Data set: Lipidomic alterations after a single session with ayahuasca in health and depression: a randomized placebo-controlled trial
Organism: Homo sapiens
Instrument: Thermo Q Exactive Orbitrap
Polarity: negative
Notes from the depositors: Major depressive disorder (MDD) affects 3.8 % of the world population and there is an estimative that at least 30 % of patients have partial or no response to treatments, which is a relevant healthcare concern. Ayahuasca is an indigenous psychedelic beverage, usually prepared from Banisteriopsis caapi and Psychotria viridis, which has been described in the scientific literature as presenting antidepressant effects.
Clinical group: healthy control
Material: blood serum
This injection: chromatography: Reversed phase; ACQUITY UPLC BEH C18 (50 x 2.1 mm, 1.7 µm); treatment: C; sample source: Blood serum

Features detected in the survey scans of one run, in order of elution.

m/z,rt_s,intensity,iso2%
492.2475,563,1.3e5,-
361.1869,563,1.2e5,-
713.2966,564,1.6e5,-
597.3499,564,1.3e5,-
341.1966,564,1.3e5,-
155.1078,564,1.1e5,-
517.2798,564,1.1e5,-
299.1864,564,1.1e5,-
387.3303,564,9.8e4,-
519.3498,565,1.5e5,-
694.2483,565,1.5e5,-
301.1295,565,1.4e5,-
168.0302,565,1.2e5,-
193.0870,565,1.1e5,-
748.3326,565,9.3e4,-
301.0111,566,1.5e5,-
268.9017,566,1.5e5,-
245.9971,566,1.3e5,-
345.1555,566,1.3e5,-
241.1810,566,1.2e5,-
669.2572,566,1.1e5,-
100.9336,566,1.0e5,-
294.1795,566,1.0e5,-
489.2684,566,9.7e4,-
215.0100,566,1.7e5,-
465.5799,566,1.6e5,-
579.5356,566,1.3e5,-
473.3849,567,3.6e5,-
535.3861,567,1.8e5,-
159.1026,567,1.3e5,-
255.1240,567,1.2e5,-
385.1876,567,9.9e4,-
541.3474,568,1.7e5,-
301.0778,568,1.3e5,-
204.0264,568,1.0e5,-
157.0505,568,1.5e5,-
871.6259,568,1.4e5,-
285.2708,568,1.4e5,-
526.3309,568,1.2e5,-
486.3100,569,1.6e5,-
532.9823,570,1.3e5,-
178.1237,570,1.1e5,-
665.5837,571,2.0e5,-
537.3896,571,1.7e5,-
354.0142,571,1.5e5,-
448.9970,571,1.4e5,-
445.2676,571,1.3e5,-
291.0076,571,1.0e5,-
413.2203,571,8.8e4,-
375.1663,571,1.5e5,-
317.1969,571,1.1e5,-
200.9452,572,1.7e5,-
330.9472,572,1.1e5,-
189.9797,572,1.1e5,-
112.0017,573,1.2e5,-
677.2905,573,1.2e5,-
163.0401,573,1.1e5,-
690.5601,573,1.1e5,-
593.3156,573,9.2e4,-
920.6322,574,2.1e5,-
141.0921,574,1.2e5,-
371.1708,574,1.2e5,-
666.3185,574,1.2e5,-
194.9281,574,1.1e5,-
201.0769,574,1.9e5,-
229.1444,574,1.2e5,-
478.9859,574,9.3e4,-
293.8913,574,9.2e4,-
216.9918,575,3.9e5,-
292.9463,575,1.6e5,-
387.3300,575,1.2e5,-
158.9890,575,9.8e4,-
217.0139,576,3.6e5,-
870.6230,576,2.6e5,-
361.0121,576,1.5e5,-
389.1818,576,1.3e5,-
131.0714,576,1.1e5,-
802.2652,576,9.0e4,-
271.2283,576,1.6e5,-
331.1765,576,1.5e5,-
225.1133,576,1.3e5,-
298.2470,576,1.2e5,-
173.0456,576,8.6e4,-
100.9336,577,1.1e5,-
445.2438,577,9.1e4,-
268.9015,578,1.4e5,-
187.1340,578,1.2e5,-
487.2907,578,7.9e4,-
433.2087,579,1.2e5,-
168.0302,579,1.0e5,-
278.0009,579,1.0e5,-
563.2839,579,1.5e5,-
148.9701,579,1.3e5,-
419.2292,579,9.5e4,-
457.9988,580,1.5e5,-
478.9856,580,1.3e5,-
415.1975,580,1.2e5,-
354.0138,580,1.1e5,-
314.9154,580,1.0e5,-
202.0294,581,3.4e5,-
